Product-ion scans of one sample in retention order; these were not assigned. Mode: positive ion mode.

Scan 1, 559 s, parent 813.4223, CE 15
|| m/z || Height ||
|| 663.4477 || 100 ||
|| 672.3282 || 54 ||
|| 695.6656 || 60 ||
|| 729.9008 || 50 ||
|| 770.8993 || 52 ||
|| 793.7868 || 88 ||
|| 798.3937 || 60 ||
|| 806.7488 || 66 ||
|| 807.7391 || 61 ||
|| 811.7421 || 51 ||

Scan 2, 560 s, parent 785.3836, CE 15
|| m/z || Height ||
|| 136.0599 || 76 ||
|| 348.0691 || 64 ||
|| 684.3073 || 44 ||
|| 757.0513 || 46 ||
|| 760.6641 || 39 ||
|| 762.8063 || 100 ||
|| 763.3011 || 87 ||
|| 763.7977 || 56 ||
|| 764.3085 || 68 ||
|| 772.0406 || 40 ||

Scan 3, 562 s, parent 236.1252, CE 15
|| m/z || Height ||
|| 132.9025 || 11 ||
|| 133.0331 || 5 ||
|| 141.1161 || 6 ||
|| 150.9131 || 11 ||
|| 153.0524 || 7 ||
|| 172.9161 || 5 ||
|| 225.0054 || 5 ||
|| 228.8742 || 5 ||
|| 234.1079 || 5 ||
|| 236.1250 || 100 ||

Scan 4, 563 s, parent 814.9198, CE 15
|| m/z || Height ||
|| 129.1022 || 78 ||
|| 528.2606 || 67 ||
|| 760.8809 || 72 ||
|| 762.7351 || 65 ||
|| 787.3513 || 74 ||
|| 790.5251 || 70 ||
|| 801.0445 || 67 ||
|| 813.3785 || 62 ||
|| 813.4118 || 78 ||
|| 814.9305 || 100 ||

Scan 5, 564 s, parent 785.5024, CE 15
|| m/z || Height ||
|| 136.0612 || 100 ||
|| 439.1040 || 77 ||
|| 680.5475 || 33 ||
|| 750.2597 || 48 ||
|| 763.3060 || 40 ||
|| 763.8130 || 37 ||
|| 774.4010 || 45 ||
|| 782.2679 || 31 ||
|| 783.8459 || 34 ||
|| 785.5071 || 37 ||

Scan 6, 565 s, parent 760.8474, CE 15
|| m/z || Height ||
|| 110.0713 || 36 ||
|| 120.0803 || 46 ||
|| 565.7798 || 21 ||
|| 656.5489 || 22 ||
|| 664.7349 || 23 ||
|| 692.3635 || 24 ||
|| 724.7383 || 20 ||
|| 751.3795 || 26 ||
|| 758.3871 || 23 ||
|| 760.8420 || 100 ||

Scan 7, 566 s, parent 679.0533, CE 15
|| m/z || Height ||
|| 110.0709 || 51 ||
|| 120.0820 || 100 ||
|| 129.1014 || 53 ||
|| 129.1056 || 40 ||
|| 310.1087 || 40 ||
|| 592.6960 || 43 ||
|| 611.5507 || 48 ||
|| 635.7166 || 43 ||
|| 641.3331 || 42 ||
|| 664.5588 || 51 ||

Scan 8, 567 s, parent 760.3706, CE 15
|| m/z || Height ||
|| 129.1008 || 75 ||
|| 169.0978 || 54 ||
|| 657.4521 || 63 ||
|| 672.3586 || 76 ||
|| 699.3681 || 71 ||
|| 732.5245 || 65 ||
|| 733.1238 || 100 ||
|| 736.9257 || 65 ||
|| 748.3694 || 55 ||
|| 757.0941 || 58 ||

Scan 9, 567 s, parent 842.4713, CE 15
|| m/z || Height ||
|| 129.1022 || 71 ||
|| 153.1028 || 46 ||
|| 769.3635 || 46 ||
|| 774.3612 || 48 ||
|| 798.8603 || 46 ||
|| 820.4339 || 41 ||
|| 824.4308 || 44 ||
|| 825.0082 || 50 ||
|| 837.3794 || 44 ||
|| 842.4699 || 100 ||

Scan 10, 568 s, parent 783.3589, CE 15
|| m/z || Height ||
|| 129.1013 || 100 ||
|| 136.0607 || 23 ||
|| 213.0846 || 34 ||
|| 213.0895 || 29 ||
|| 226.1165 || 57 ||
|| 240.1328 || 21 ||
|| 716.2883 || 19 ||
|| 717.3263 || 23 ||
|| 757.0643 || 36 ||
|| 757.3779 || 32 ||

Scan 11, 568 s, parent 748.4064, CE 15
|| m/z || Height ||
|| 110.0712 || 84 ||
|| 120.0792 || 67 ||
|| 129.1027 || 98 ||
|| 610.2661 || 73 ||
|| 650.2527 || 60 ||
|| 715.3402 || 60 ||
|| 718.5095 || 76 ||
|| 722.3229 || 65 ||
|| 741.3817 || 100 ||
|| 745.9557 || 73 ||

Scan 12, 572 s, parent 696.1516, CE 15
|| m/z || Height ||
|| 110.0703 || 100 ||
|| 120.0805 || 52 ||
|| 129.1021 || 71 ||
|| 136.0760 || 51 ||
|| 608.2973 || 87 ||
|| 628.0982 || 69 ||
|| 631.3038 || 96 ||
|| 631.5163 || 69 ||
|| 632.1194 || 54 ||
|| 687.8243 || 53 ||

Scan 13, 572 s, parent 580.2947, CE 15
|| m/z || Height ||
|| 110.0711 || 100 ||
|| 129.1025 || 95 ||
|| 136.0736 || 69 ||
|| 195.1134 || 68 ||
|| 281.1407 || 78 ||
|| 301.8213 || 61 ||
|| 448.7546 || 65 ||
|| 474.1008 || 60 ||
|| 531.2602 || 64 ||
|| 571.3227 || 71 ||

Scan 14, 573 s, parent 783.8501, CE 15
|| m/z || Height ||
|| 110.0723 || 68 ||
|| 120.0811 || 51 ||
|| 129.1035 || 100 ||
|| 136.0637 || 56 ||
|| 439.1010 || 49 ||
|| 724.7046 || 55 ||
|| 756.6187 || 47 ||
|| 761.3694 || 48 ||
|| 766.8099 || 50 ||
|| 783.8557 || 97 ||

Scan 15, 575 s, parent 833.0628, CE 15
|| m/z || Height ||
|| 110.0708 || 69 ||
|| 129.1018 || 90 ||
|| 344.1035 || 90 ||
|| 415.1432 || 81 ||
|| 472.1665 || 77 ||
|| 543.1995 || 100 ||
|| 780.4082 || 100 ||
|| 799.3989 || 75 ||
|| 830.8694 || 64 ||
|| 833.0679 || 72 ||

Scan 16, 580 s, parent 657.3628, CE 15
|| m/z || Height ||
|| 657.3634 || 100 ||

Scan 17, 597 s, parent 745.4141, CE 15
|| m/z || Height ||
|| 110.0716 || 1 ||
|| 120.0809 || 1 ||
|| 129.1021 || 1 ||
|| 745.4153 || 100 ||

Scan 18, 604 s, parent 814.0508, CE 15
|| m/z || Height ||
|| 120.0809 || 46 ||
|| 129.1017 || 100 ||
|| 136.0757 || 32 ||
|| 209.0919 || 30 ||
|| 226.1182 || 32 ||
|| 644.3475 || 59 ||
|| 644.8481 || 38 ||
|| 686.5707 || 29 ||
|| 720.3929 || 30 ||
|| 720.5865 || 19 ||

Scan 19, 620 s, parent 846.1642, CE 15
|| m/z || Height ||
|| 110.0715 || 84 ||
|| 120.0808 || 100 ||
|| 129.1019 || 82 ||
|| 136.0749 || 53 ||
|| 167.0787 || 22 ||
|| 226.1168 || 24 ||
|| 799.4171 || 27 ||
|| 827.7108 || 42 ||
|| 836.8000 || 24 ||
|| 838.7325 || 22 ||

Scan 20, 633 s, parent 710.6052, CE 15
|| m/z || Height ||
|| 110.0685 || 42 ||
|| 110.0725 || 49 ||
|| 112.0859 || 70 ||
|| 129.1019 || 100 ||
|| 301.6725 || 42 ||
|| 335.2140 || 47 ||
|| 511.2721 || 37 ||
|| 520.3310 || 37 ||
|| 654.8034 || 41 ||
|| 703.8541 || 41 ||

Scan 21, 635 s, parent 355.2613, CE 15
|| m/z || Height ||
|| 105.0685 || 78 ||
|| 118.9981 || 100 ||
|| 119.0862 || 65 ||
|| 131.0889 || 77 ||
|| 133.1014 || 77 ||
|| 135.1184 || 65 ||
|| 147.1152 || 70 ||
|| 157.0998 || 67 ||
|| 179.0339 || 73 ||
|| 355.2597 || 77 ||

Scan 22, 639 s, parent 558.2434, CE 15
|| m/z || Height ||
|| 540.2324 || 1 ||
|| 558.2450 || 100 ||

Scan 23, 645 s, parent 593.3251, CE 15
|| m/z || Height ||
|| 102.0448 || 4 ||
|| 104.0422 || 3 ||
|| 111.0246 || 3 ||
|| 218.0974 || 5 ||
|| 219.7759 || 5 ||
|| 220.2245 || 3 ||
|| 221.2808 || 3 ||
|| 240.9779 || 3 ||
|| 270.2419 || 3 ||
|| 593.3262 || 100 ||

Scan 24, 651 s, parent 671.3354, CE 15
|| m/z || Height ||
|| 121.0286 || 16 ||
|| 126.0564 || 13 ||
|| 138.0549 || 100 ||
|| 168.0655 || 11 ||
|| 186.0782 || 13 ||
|| 204.0867 || 12 ||
|| 290.0884 || 13 ||
|| 366.1384 || 10 ||
|| 497.3201 || 31 ||
|| 671.3378 || 45 ||

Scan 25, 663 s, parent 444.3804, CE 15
|| m/z || Height ||
|| 157.1028 || 17 ||
|| 171.1180 || 16 ||
|| 173.1295 || 11 ||
|| 175.1485 || 10 ||
|| 201.1647 || 11 ||
|| 211.1472 || 12 ||
|| 262.2167 || 14 ||
|| 426.3683 || 16 ||
|| 428.3906 || 14 ||
|| 444.3831 || 100 ||

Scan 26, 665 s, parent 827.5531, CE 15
|| m/z || Height ||
|| 110.0718 || 100 ||
|| 120.0812 || 56 ||
|| 136.0745 || 54 ||
|| 136.0786 || 35 ||
|| 183.1157 || 35 ||
|| 568.4575 || 37 ||
|| 708.6986 || 34 ||
|| 775.9047 || 33 ||
|| 781.9125 || 39 ||
|| 816.4962 || 40 ||

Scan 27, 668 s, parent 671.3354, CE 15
|| m/z || Height ||
|| 121.0287 || 4 ||
|| 126.0543 || 6 ||
|| 138.0549 || 37 ||
|| 151.0375 || 5 ||
|| 168.0646 || 4 ||
|| 495.2964 || 9 ||
|| 495.3070 || 21 ||
|| 496.3105 || 5 ||
|| 653.3217 || 5 ||
|| 671.3359 || 100 ||

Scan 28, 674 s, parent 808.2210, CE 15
|| m/z || Height ||
|| 110.0713 || 53 ||
|| 120.0821 || 31 ||
|| 129.1022 || 49 ||
|| 136.0761 || 28 ||
|| 184.0729 || 100 ||
|| 621.0042 || 45 ||
|| 623.5059 || 33 ||
|| 691.3782 || 28 ||
|| 704.2924 || 35 ||
|| 715.5776 || 30 ||

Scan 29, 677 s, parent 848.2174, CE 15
|| m/z || Height ||
|| 120.0809 || 77 ||
|| 129.1021 || 76 ||
|| 136.0759 || 96 ||
|| 775.8266 || 57 ||
|| 801.3764 || 68 ||
|| 808.1033 || 100 ||
|| 820.9463 || 64 ||
|| 822.5263 || 55 ||
|| 831.6489 || 54 ||
|| 842.9683 || 73 ||

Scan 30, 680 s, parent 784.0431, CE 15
|| m/z || Height ||
|| 110.0721 || 31 ||
|| 129.1008 || 22 ||
|| 136.0745 || 25 ||
|| 184.0732 || 100 ||
|| 184.0784 || 24 ||
|| 333.0847 || 38 ||
|| 627.8066 || 16 ||
|| 714.5256 || 17 ||
|| 719.7495 || 17 ||
|| 781.1569 || 20 ||

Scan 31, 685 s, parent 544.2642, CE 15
|| m/z || Height ||
|| 502.2268 || 1 ||
|| 526.2534 || 2 ||
|| 544.2653 || 100 ||

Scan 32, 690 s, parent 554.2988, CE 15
|| m/z || Height ||
|| 105.0700 || 27 ||
|| 155.0099 || 96 ||
|| 198.9730 || 33 ||
|| 313.2736 || 98 ||
|| 451.2305 || 19 ||
|| 467.2280 || 100 ||
|| 475.3385 || 46 ||
|| 500.2077 || 29 ||
|| 515.2909 || 27 ||
|| 518.1879 || 33 ||

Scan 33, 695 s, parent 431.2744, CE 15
|| m/z || Height ||
|| 119.0869 || 1 ||
|| 130.0515 || 1 ||
|| 157.1022 || 1 ||
|| 178.9667 || 1 ||
|| 194.9592 || 2 ||
|| 413.3029 || 1 ||
|| 431.2753 || 100 ||

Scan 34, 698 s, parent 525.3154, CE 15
|| m/z || Height ||
|| 155.0115 || 7 ||
|| 165.0888 || 11 ||
|| 184.0739 || 19 ||
|| 280.2987 || 6 ||
|| 339.2909 || 6 ||
|| 341.3050 || 100 ||
|| 342.3022 || 7 ||
|| 342.3118 || 13 ||
|| 485.2876 || 5 ||
|| 525.3129 || 8 ||

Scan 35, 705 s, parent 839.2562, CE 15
|| m/z || Height ||
|| 120.0808 || 100 ||
|| 129.1023 || 62 ||
|| 172.1155 || 38 ||
|| 173.1302 || 41 ||
|| 217.1367 || 63 ||
|| 233.1639 || 40 ||
|| 245.1311 || 27 ||
|| 290.7696 || 59 ||
|| 770.5520 || 32 ||
|| 825.7856 || 28 ||

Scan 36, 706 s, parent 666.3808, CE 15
|| m/z || Height ||
|| 391.2990 || 39 ||
|| 409.3087 || 93 ||
|| 427.3082 || 51 ||
|| 427.3182 || 100 ||
|| 428.3220 || 41 ||
|| 437.3019 || 34 ||
|| 455.3136 || 34 ||
|| 473.3252 || 45 ||
|| 493.2940 || 44 ||
|| 649.3547 || 81 ||

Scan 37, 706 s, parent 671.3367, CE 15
|| m/z || Height ||
|| 138.0535 || 18 ||
|| 168.0683 || 11 ||
|| 495.3021 || 35 ||
|| 496.2983 || 7 ||
|| 496.3118 || 11 ||
|| 497.3248 || 9 ||
|| 555.1163 || 8 ||
|| 628.4077 || 7 ||
|| 653.3244 || 8 ||
|| 671.3369 || 100 ||

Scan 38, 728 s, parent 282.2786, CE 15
|| m/z || Height ||
|| 105.0719 || 72 ||
|| 115.0528 || 100 ||
|| 129.0686 || 89 ||
|| 131.0857 || 69 ||
|| 142.0764 || 56 ||
|| 155.0859 || 92 ||
|| 156.0926 || 81 ||
|| 157.1019 || 56 ||
|| 165.0717 || 93 ||
|| 223.2689 || 62 ||

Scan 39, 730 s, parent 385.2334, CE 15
|| m/z || Height ||
|| 129.0683 || 5 ||
|| 133.1003 || 6 ||
|| 133.1047 || 5 ||
|| 147.1190 || 9 ||
|| 157.1009 || 6 ||
|| 159.1184 || 7 ||
|| 179.0324 || 7 ||
|| 185.1341 || 6 ||
|| 367.2654 || 9 ||
|| 385.2330 || 100 ||

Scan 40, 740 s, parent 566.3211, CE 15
|| m/z || Height ||
|| 104.1069 || 29 ||
|| 125.0012 || 20 ||
|| 155.0122 || 9 ||
|| 184.0736 || 100 ||
|| 185.0781 || 10 ||
|| 341.3134 || 6 ||
|| 342.3066 || 6 ||
|| 506.2310 || 27 ||
|| 507.2378 || 8 ||
|| 566.3209 || 24 ||

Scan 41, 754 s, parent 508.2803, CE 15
|| m/z || Height ||
|| 104.1047 || 7 ||
|| 124.9976 || 12 ||
|| 125.0016 || 16 ||
|| 133.8963 || 7 ||
|| 146.9810 || 21 ||
|| 184.0706 || 100 ||
|| 184.0761 || 81 ||
|| 185.0752 || 11 ||
|| 403.0970 || 7 ||
|| 464.2260 || 10 ||

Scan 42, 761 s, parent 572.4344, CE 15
|| m/z || Height ||
|| 104.1072 || 22 ||
|| 105.1110 || 5 ||
|| 125.0000 || 21 ||
|| 166.0626 || 5 ||
|| 184.0733 || 100 ||
|| 185.0768 || 24 ||
|| 186.0780 || 7 ||
|| 553.3461 || 7 ||
|| 554.3497 || 4 ||
|| 555.4090 || 4 ||

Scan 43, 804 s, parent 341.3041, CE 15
|| m/z || Height ||
|| 119.0865 || 14 ||
|| 123.1164 || 8 ||
|| 167.0823 || 9 ||
|| 184.0734 || 9 ||
|| 185.1335 || 11 ||
|| 199.1478 || 12 ||
|| 262.2508 || 9 ||
|| 285.2752 || 11 ||
|| 295.2145 || 9 ||
|| 341.3040 || 100 ||

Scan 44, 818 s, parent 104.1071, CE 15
|| m/z || Height ||
|| 104.0893 || 100 ||

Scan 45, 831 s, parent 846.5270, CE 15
|| m/z || Height ||
|| 184.0731 || 12 ||
|| 662.4647 || 14 ||
|| 663.4922 || 9 ||
|| 780.5474 || 17 ||
|| 785.4489 || 16 ||
|| 786.4525 || 86 ||
|| 787.4529 || 73 ||
|| 788.4550 || 22 ||
|| 844.5220 || 14 ||
|| 846.5283 || 100 ||

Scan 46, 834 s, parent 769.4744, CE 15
|| m/z || Height ||
|| 125.0005 || 8 ||
|| 146.9828 || 10 ||
|| 184.0733 || 80 ||
|| 185.0766 || 4 ||
|| 623.5016 || 13 ||
|| 627.5297 || 3 ||
|| 645.4819 || 100 ||
|| 646.4858 || 55 ||
|| 647.4908 || 11 ||
|| 769.4744 || 69 ||

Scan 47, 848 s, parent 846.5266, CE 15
|| m/z || Height ||
|| 184.0731 || 19 ||
|| 597.4809 || 6 ||
|| 663.4598 || 8 ||
|| 780.5476 || 19 ||
|| 785.4408 || 11 ||
|| 786.4509 || 75 ||
|| 787.4512 || 62 ||
|| 788.4570 || 13 ||
|| 844.5208 || 11 ||
|| 846.5268 || 100 ||

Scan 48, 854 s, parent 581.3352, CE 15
|| m/z || Height ||
|| 109.1012 || 5 ||
|| 155.0103 || 78 ||
|| 184.0705 || 6 ||
|| 341.3039 || 100 ||
|| 342.3062 || 20 ||
|| 342.3136 || 6 ||
|| 343.3095 || 5 ||
|| 429.3235 || 6 ||
|| 565.3156 || 7 ||
|| 581.3332 || 6 ||

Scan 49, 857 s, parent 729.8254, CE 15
|| m/z || Height ||
|| 124.9999 || 9 ||
|| 184.0734 || 100 ||
|| 185.0736 || 2 ||
|| 185.0800 || 2 ||
|| 545.4133 || 2 ||

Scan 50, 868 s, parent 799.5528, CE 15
|| m/z || Height ||
|| 146.9816 || 13 ||
|| 184.0733 || 100 ||
|| 597.4855 || 16 ||
|| 617.4511 || 57 ||
|| 618.4534 || 22 ||
|| 619.4679 || 73 ||
|| 741.4420 || 26 ||
|| 742.4382 || 8 ||
|| 743.4575 || 51 ||
|| 799.5645 || 13 ||

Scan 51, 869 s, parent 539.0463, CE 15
|| m/z || Height ||
|| 104.1072 || 16 ||
|| 124.9997 || 26 ||
|| 155.0116 || 3 ||
|| 166.0631 || 6 ||
|| 184.0736 || 100 ||
|| 213.1643 || 4 ||
|| 293.2254 || 5 ||
|| 311.2433 || 5 ||
|| 355.3171 || 3 ||
|| 520.3685 || 4 ||

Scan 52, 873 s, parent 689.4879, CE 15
|| m/z || Height ||
|| 102.0659 || 8 ||
|| 124.0818 || 9 ||
|| 125.0010 || 9 ||
|| 133.0851 || 28 ||
|| 177.1140 || 11 ||
|| 184.0735 || 100 ||
|| 286.9878 || 16 ||
|| 333.1900 || 6 ||
|| 509.2047 || 22 ||
|| 689.4879 || 19 ||

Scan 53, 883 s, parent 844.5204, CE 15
|| m/z || Height ||
|| 184.0730 || 26 ||
|| 661.4610 || 8 ||
|| 662.4559 || 5 ||
|| 784.4344 || 17 ||
|| 784.4586 || 5 ||
|| 785.4471 || 73 ||
|| 786.4363 || 9 ||
|| 786.4521 || 29 ||
|| 787.4579 || 17 ||
|| 844.5194 || 100 ||

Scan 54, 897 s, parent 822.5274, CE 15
|| m/z || Height ||
|| 184.0733 || 58 ||
|| 185.0767 || 5 ||
|| 638.4610 || 9 ||
|| 761.4489 || 13 ||
|| 762.4519 || 83 ||
|| 763.4547 || 59 ||
|| 764.4471 || 13 ||
|| 764.4704 || 9 ||
|| 820.5194 || 11 ||
|| 822.5277 || 100 ||

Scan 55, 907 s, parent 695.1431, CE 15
|| m/z || Height ||
|| 102.0645 || 25 ||
|| 133.0856 || 100 ||
|| 177.1120 || 52 ||
|| 221.1394 || 18 ||
|| 311.2951 || 19 ||
|| 439.1983 || 17 ||
|| 495.2578 || 19 ||
|| 551.3220 || 20 ||
|| 607.3835 || 22 ||
|| 689.8086 || 21 ||

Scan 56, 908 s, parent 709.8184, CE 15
|| m/z || Height ||
|| 133.0854 || 32 ||
|| 439.2020 || 41 ||
|| 439.3372 || 31 ||
|| 495.2628 || 100 ||
|| 496.2596 || 30 ||
|| 496.2699 || 34 ||
|| 551.3233 || 30 ||
|| 607.3864 || 37 ||
|| 663.4471 || 36 ||
|| 664.4470 || 53 ||

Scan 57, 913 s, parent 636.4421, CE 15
|| m/z || Height ||
|| 102.0663 || 46 ||
|| 109.1036 || 21 ||
|| 117.0895 || 41 ||
|| 133.0870 || 100 ||
|| 141.0744 || 27 ||
|| 143.0895 || 22 ||
|| 184.0725 || 46 ||
|| 252.1974 || 22 ||
|| 280.9865 || 23 ||
|| 341.3023 || 68 ||

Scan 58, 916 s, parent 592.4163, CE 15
|| m/z || Height ||
|| 102.0666 || 14 ||
|| 104.1065 || 11 ||
|| 131.0696 || 17 ||
|| 133.0854 || 100 ||
|| 177.1129 || 47 ||
|| 184.0733 || 39 ||
|| 218.1188 || 11 ||
|| 221.1371 || 17 ||
|| 333.1834 || 15 ||
|| 403.3740 || 13 ||

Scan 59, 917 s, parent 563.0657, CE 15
|| m/z || Height ||
|| 102.0676 || 30 ||
|| 124.0802 || 26 ||
|| 131.0694 || 12 ||
|| 133.0860 || 100 ||
|| 155.0098 || 26 ||
|| 177.1120 || 32 ||
|| 193.0154 || 15 ||
|| 341.3031 || 74 ||
|| 342.3136 || 10 ||
|| 377.2166 || 14 ||

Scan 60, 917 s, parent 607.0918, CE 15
|| m/z || Height ||
|| 327.0775 || 70 ||
|| 328.0822 || 15 ||
|| 383.1388 || 44 ||
|| 384.1436 || 12 ||
|| 439.2009 || 67 ||
|| 440.2048 || 19 ||
|| 495.2628 || 100 ||
|| 496.2666 || 33 ||
|| 551.3250 || 29 ||
|| 552.3283 || 16 ||

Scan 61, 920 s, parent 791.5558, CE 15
|| m/z || Height ||
|| 124.9997 || 7 ||
|| 133.0862 || 2 ||
|| 184.0734 || 100 ||
|| 185.0767 || 4 ||
|| 791.5602 || 6 ||

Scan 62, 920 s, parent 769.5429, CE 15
|| m/z || Height ||
|| 102.0676 || 6 ||
|| 125.0002 || 7 ||
|| 133.0861 || 21 ||
|| 177.1126 || 10 ||
|| 184.0734 || 100 ||
|| 645.4830 || 13 ||
|| 646.4827 || 8 ||
|| 647.4957 || 8 ||
|| 761.0308 || 10 ||
|| 769.5452 || 42 ||

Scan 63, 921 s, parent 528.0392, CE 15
|| m/z || Height ||
|| 125.0000 || 22 ||
|| 167.0823 || 9 ||
|| 176.9909 || 29 ||
|| 195.0041 || 100 ||
|| 337.2733 || 83 ||
|| 341.3030 || 12 ||
|| 377.2674 || 14 ||
|| 406.2877 || 12 ||
|| 439.2206 || 16 ||
|| 513.2560 || 38 ||

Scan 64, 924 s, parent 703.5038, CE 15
|| m/z || Height ||
|| 102.0682 || 12 ||
|| 117.0909 || 7 ||
|| 124.0799 || 6 ||
|| 125.0006 || 7 ||
|| 133.0859 || 52 ||
|| 177.1113 || 20 ||
|| 184.0733 || 100 ||
|| 694.9936 || 11 ||
|| 703.4937 || 14 ||
|| 703.5060 || 19 ||

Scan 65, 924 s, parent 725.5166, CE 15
|| m/z || Height ||
|| 102.0686 || 16 ||
|| 133.0860 || 60 ||
|| 184.0736 || 42 ||
|| 361.2721 || 26 ||
|| 542.4869 || 38 ||
|| 543.4428 || 15 ||
|| 666.4766 || 29 ||
|| 685.4320 || 100 ||
|| 686.4390 || 30 ||
|| 725.5135 || 16 ||

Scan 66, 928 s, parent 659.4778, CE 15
|| m/z || Height ||
|| 133.0858 || 22 ||
|| 302.9630 || 48 ||
|| 327.0776 || 28 ||
|| 383.1397 || 34 ||
|| 439.1966 || 29 ||
|| 439.2084 || 27 ||
|| 481.2072 || 96 ||
|| 495.2643 || 100 ||
|| 551.3260 || 37 ||
|| 607.3896 || 26 ||

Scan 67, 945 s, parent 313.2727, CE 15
|| m/z || Height ||
|| 107.0984 || 32 ||
|| 114.9012 || 32 ||
|| 136.1287 || 41 ||
|| 143.9358 || 28 ||
|| 154.9937 || 23 ||
|| 158.8913 || 100 ||
|| 176.8998 || 26 ||
|| 229.2283 || 30 ||
|| 279.0981 || 22 ||
|| 313.2700 || 55 ||

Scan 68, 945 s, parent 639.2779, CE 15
|| m/z || Height ||
|| 136.9310 || 42 ||
|| 192.9575 || 21 ||
|| 316.9933 || 22 ||
|| 323.2224 || 7 ||
|| 403.1914 || 7 ||
|| 458.2054 || 10 ||
|| 459.2147 || 54 ||
|| 460.2246 || 8 ||
|| 463.2172 || 15 ||
|| 639.2780 || 100 ||

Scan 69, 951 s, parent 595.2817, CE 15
|| m/z || Height ||
|| 265.0098 || 13 ||
|| 283.0153 || 18 ||
|| 283.0200 || 38 ||
|| 313.2745 || 54 ||
|| 314.2757 || 28 ||
|| 415.2094 || 14 ||
|| 415.2171 || 48 ||
|| 415.2258 || 23 ||
|| 433.2319 || 12 ||
|| 595.2805 || 100 ||

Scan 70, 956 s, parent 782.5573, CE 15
|| m/z || Height ||
|| 110.0711 || 17 ||
|| 120.0799 || 17 ||
|| 129.0988 || 6 ||
|| 129.1041 || 9 ||
|| 136.0745 || 12 ||
|| 184.0736 || 100 ||
|| 599.4995 || 9 ||
|| 757.1656 || 6 ||
|| 764.2050 || 8 ||
|| 782.5619 || 13 ||

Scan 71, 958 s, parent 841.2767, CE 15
|| m/z || Height ||
|| 110.0717 || 79 ||
|| 120.0806 || 70 ||
|| 129.1016 || 68 ||
|| 136.0757 || 67 ||
|| 814.1501 || 64 ||
|| 829.9532 || 65 ||
|| 833.8209 || 59 ||
|| 835.3973 || 61 ||
|| 838.8629 || 100 ||
|| 839.5146 || 75 ||

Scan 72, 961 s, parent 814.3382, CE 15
|| m/z || Height ||
|| 110.0718 || 100 ||
|| 120.0808 || 81 ||
|| 129.1019 || 57 ||
|| 193.9094 || 40 ||
|| 731.8058 || 50 ||
|| 763.3812 || 38 ||
|| 763.8314 || 40 ||
|| 799.7618 || 57 ||
|| 805.9617 || 42 ||
|| 808.6442 || 50 ||

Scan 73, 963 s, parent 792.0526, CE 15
|| m/z || Height ||
|| 110.0701 || 46 ||
|| 120.0807 || 46 ||
|| 122.0719 || 38 ||
|| 129.1034 || 58 ||
|| 136.0747 || 85 ||
|| 715.8720 || 100 ||
|| 735.2346 || 39 ||
|| 780.8029 || 43 ||
|| 783.9171 || 56 ||
|| 788.7254 || 69 ||

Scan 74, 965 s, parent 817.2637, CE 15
|| m/z || Height ||
|| 110.0719 || 100 ||
|| 120.0805 || 72 ||
|| 129.1037 || 87 ||
|| 710.9505 || 96 ||
|| 756.0009 || 68 ||
|| 759.6649 || 80 ||
|| 760.6411 || 63 ||
|| 797.2877 || 61 ||
|| 804.8496 || 72 ||
|| 813.6448 || 68 ||

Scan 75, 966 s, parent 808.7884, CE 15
|| m/z || Height ||
|| 110.0713 || 100 ||
|| 113.8891 || 63 ||
|| 129.1010 || 70 ||
|| 136.0759 || 78 ||
|| 623.4933 || 57 ||
|| 624.8915 || 79 ||
|| 639.9726 || 64 ||
|| 691.9935 || 74 ||
|| 719.8533 || 80 ||
|| 805.1031 || 99 ||

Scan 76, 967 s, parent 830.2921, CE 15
|| m/z || Height ||
|| 110.0735 || 71 ||
|| 120.0825 || 66 ||
|| 129.1019 || 93 ||
|| 665.2653 || 57 ||
|| 675.4554 || 58 ||
|| 695.9365 || 68 ||
|| 718.3864 || 74 ||
|| 762.0538 || 100 ||
|| 814.0480 || 70 ||
|| 820.8409 || 59 ||

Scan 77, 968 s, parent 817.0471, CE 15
|| m/z || Height ||
|| 129.0993 || 80 ||
|| 568.9648 || 77 ||
|| 658.7833 || 83 ||
|| 669.5039 || 69 ||
|| 726.2869 || 69 ||
|| 747.8956 || 74 ||
|| 757.3535 || 63 ||
|| 799.7449 || 74 ||
|| 809.2518 || 100 ||
|| 809.7391 || 66 ||

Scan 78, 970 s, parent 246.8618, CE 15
|| m/z || Height ||
|| 108.0407 || 62 ||
|| 118.1398 || 62 ||
|| 123.9731 || 60 ||
|| 130.8715 || 35 ||
|| 132.9013 || 66 ||
|| 149.9019 || 49 ||
|| 149.9106 || 57 ||
|| 166.9815 || 38 ||
|| 183.1820 || 63 ||
|| 188.9068 || 100 ||

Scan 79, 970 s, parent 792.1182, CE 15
|| m/z || Height ||
|| 159.0906 || 52 ||
|| 331.1810 || 100 ||
|| 455.2207 || 86 ||
|| 494.9621 || 53 ||
|| 569.8294 || 57 ||
|| 662.9101 || 61 ||
|| 731.9780 || 99 ||
|| 744.5255 || 67 ||
|| 750.7393 || 71 ||
|| 775.3893 || 96 ||

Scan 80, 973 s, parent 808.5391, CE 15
|| m/z || Height ||
|| 110.0706 || 87 ||
|| 129.1037 || 48 ||
|| 130.0504 || 57 ||
|| 184.0729 || 99 ||
|| 598.0500 || 49 ||
|| 710.2603 || 75 ||
|| 746.7090 || 100 ||
|| 771.6603 || 74 ||
|| 788.1115 || 59 ||
|| 799.8908 || 57 ||

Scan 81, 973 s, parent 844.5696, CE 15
|| m/z || Height ||
|| 120.0829 || 69 ||
|| 517.7280 || 100 ||
|| 550.2676 || 60 ||
|| 676.3685 || 71 ||
|| 684.3411 || 67 ||
|| 695.0013 || 60 ||
|| 806.4114 || 82 ||
|| 807.1473 || 57 ||
|| 808.7314 || 98 ||
|| 814.9160 || 82 ||

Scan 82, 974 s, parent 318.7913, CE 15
|| m/z || Height ||
|| 128.8724 || 39 ||
|| 144.8674 || 46 ||
|| 156.8917 || 29 ||
|| 162.8309 || 32 ||
|| 172.8598 || 100 ||
|| 172.8659 || 61 ||
|| 200.8013 || 19 ||
|| 218.8665 || 28 ||
|| 228.7961 || 21 ||
|| 244.7949 || 21 ||

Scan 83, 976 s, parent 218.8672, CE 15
|| m/z || Height ||
|| 100.9123 || 56 ||
|| 111.8928 || 50 ||
|| 116.0633 || 42 ||
|| 132.9018 || 100 ||
|| 136.0205 || 55 ||
|| 152.9671 || 42 ||
|| 168.9263 || 44 ||
|| 177.9023 || 81 ||
|| 193.0972 || 64 ||
|| 205.8319 || 44 ||

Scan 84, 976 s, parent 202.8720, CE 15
|| m/z || Height ||
|| 128.8903 || 65 ||
|| 144.8671 || 100 ||
|| 144.8721 || 39 ||
|| 146.9124 || 60 ||
|| 164.9251 || 67 ||
|| 174.0916 || 57 ||
|| 187.8536 || 39 ||

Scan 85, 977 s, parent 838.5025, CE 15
|| m/z || Height ||
|| 155.0817 || 92 ||
|| 247.1013 || 48 ||
|| 560.2559 || 59 ||
|| 599.5139 || 65 ||
|| 716.2972 || 48 ||
|| 740.3755 || 100 ||
|| 778.3740 || 48 ||
|| 800.9551 || 77 ||
|| 809.7073 || 52 ||
|| 825.1353 || 54 ||

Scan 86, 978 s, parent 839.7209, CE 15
|| m/z || Height ||
|| 193.0387 || 66 ||
|| 293.1259 || 84 ||
|| 589.0372 || 61 ||
|| 666.5104 || 100 ||
|| 677.0929 || 54 ||
|| 701.9908 || 75 ||
|| 807.8824 || 69 ||
|| 808.8777 || 72 ||
|| 820.8411 || 59 ||
|| 834.1769 || 80 ||

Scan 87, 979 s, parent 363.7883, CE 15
|| m/z || Height ||
|| 144.8678 || 70 ||
|| 172.8667 || 95 ||
|| 173.8696 || 55 ||
|| 190.8768 || 55 ||
|| 200.2025 || 55 ||
|| 228.7970 || 67 ||
|| 229.8064 || 100 ||
|| 246.8106 || 53 ||
|| 274.8039 || 97 ||
|| 318.7865 || 70 ||

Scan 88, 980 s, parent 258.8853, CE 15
|| m/z || Height ||
|| 111.8668 || 15 ||
|| 114.8807 || 15 ||
|| 127.8652 || 31 ||
|| 128.8727 || 82 ||
|| 129.8792 || 17 ||
|| 144.8674 || 34 ||
|| 145.0076 || 13 ||
|| 172.8611 || 100 ||
|| 173.8665 || 12 ||
|| 203.8435 || 11 ||

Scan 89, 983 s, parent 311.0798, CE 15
|| m/z || Height ||
|| 188.8514 || 31 ||
|| 192.8714 || 38 ||
|| 201.8130 || 57 ||
|| 205.8432 || 95 ||
|| 209.8756 || 100 ||
|| 210.8728 || 36 ||
|| 210.8798 || 37 ||
|| 211.8376 || 41 ||
|| 227.8837 || 32 ||
|| 250.9030 || 50 ||

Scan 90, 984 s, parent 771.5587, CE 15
|| m/z || Height ||
|| 195.0892 || 93 ||
|| 260.1595 || 77 ||
|| 393.9217 || 86 ||
|| 462.6933 || 80 ||
|| 511.6594 || 75 ||
|| 612.6331 || 70 ||
|| 630.6531 || 100 ||
|| 654.6866 || 68 ||
|| 696.6139 || 70 ||
|| 721.2498 || 75 ||

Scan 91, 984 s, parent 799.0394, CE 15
|| m/z || Height ||
|| 229.7333 || 71 ||
|| 476.1746 || 69 ||
|| 498.0085 || 70 ||
|| 570.5537 || 96 ||
|| 608.3867 || 73 ||
|| 609.6022 || 73 ||
|| 628.3049 || 80 ||
|| 642.0134 || 76 ||
|| 658.2900 || 100 ||
|| 698.8754 || 84 ||

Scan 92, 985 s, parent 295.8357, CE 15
|| m/z || Height ||
|| 100.9327 || 42 ||
|| 129.8828 || 43 ||
|| 140.9133 || 45 ||
|| 145.8761 || 44 ||
|| 171.8801 || 73 ||
|| 173.8658 || 65 ||
|| 173.8705 || 100 ||
|| 188.8423 || 40 ||
|| 217.8585 || 41 ||
|| 288.3288 || 43 ||

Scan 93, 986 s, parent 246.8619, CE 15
|| m/z || Height ||
|| 113.1051 || 50 ||
|| 132.9034 || 55 ||
|| 144.8670 || 49 ||
|| 149.9045 || 52 ||
|| 149.9121 || 46 ||
|| 160.9151 || 35 ||
|| 167.9189 || 31 ||
|| 188.9034 || 44 ||
|| 188.9076 || 41 ||
|| 194.8138 || 100 ||

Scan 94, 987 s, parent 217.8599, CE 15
|| m/z || Height ||
|| 135.1017 || 22 ||
|| 153.0715 || 17 ||
|| 170.9777 || 100 ||
|| 178.9199 || 14 ||

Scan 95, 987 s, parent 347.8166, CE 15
|| m/z || Height ||
|| 119.0354 || 25 ||
|| 132.9026 || 21 ||
|| 136.0609 || 81 ||
|| 156.8876 || 64 ||
|| 169.8419 || 22 ||
|| 185.8366 || 23 ||
|| 204.8308 || 100 ||
|| 204.8398 || 33 ||
|| 205.8396 || 26 ||
|| 232.8693 || 25 ||

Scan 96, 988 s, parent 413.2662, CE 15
|| m/z || Height ||
|| 204.8316 || 45 ||
|| 205.8387 || 27 ||
|| 265.8081 || 100 ||
|| 266.8103 || 27 ||
|| 276.7649 || 39 ||
|| 281.8230 || 24 ||
|| 283.8202 || 53 ||
|| 327.8093 || 32 ||
|| 339.8242 || 28 ||
|| 355.8025 || 52 ||

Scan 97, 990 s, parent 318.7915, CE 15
|| m/z || Height ||
|| 107.0357 || 27 ||
|| 128.8737 || 31 ||
|| 134.9430 || 29 ||
|| 144.8677 || 46 ||
|| 172.8638 || 100 ||
|| 189.1089 || 26 ||
|| 189.8559 || 28 ||
|| 216.8330 || 28 ||
|| 218.8681 || 36 ||
|| 228.8240 || 26 ||

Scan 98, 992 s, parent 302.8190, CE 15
|| m/z || Height ||
|| 124.8800 || 100 ||
|| 129.8797 || 46 ||
|| 129.9967 || 62 ||
|| 144.9960 || 63 ||
|| 151.1246 || 43 ||
|| 189.0197 || 65 ||
|| 190.8297 || 44 ||
|| 226.0909 || 56 ||
|| 233.0138 || 50 ||
|| 250.8837 || 45 ||

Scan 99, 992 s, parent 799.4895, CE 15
|| m/z || Height ||
|| 112.0377 || 51 ||
|| 296.8107 || 57 ||
|| 465.2307 || 79 ||
|| 489.1864 || 96 ||
|| 612.6872 || 53 ||
|| 638.7310 || 56 ||
|| 700.5287 || 100 ||
|| 724.5522 || 94 ||
|| 752.6754 || 57 ||
|| 784.9857 || 57 ||

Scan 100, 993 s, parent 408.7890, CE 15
|| m/z || Height ||
|| 172.8645 || 49 ||
|| 197.9715 || 71 ||
|| 204.8304 || 100 ||
|| 261.7835 || 74 ||
|| 263.8118 || 58 ||
|| 264.8030 || 71 ||
|| 274.7987 || 92 ||
|| 298.8020 || 54 ||
|| 322.8442 || 52 ||
|| 349.7607 || 87 ||

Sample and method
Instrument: Waters SYNAPT G2-S
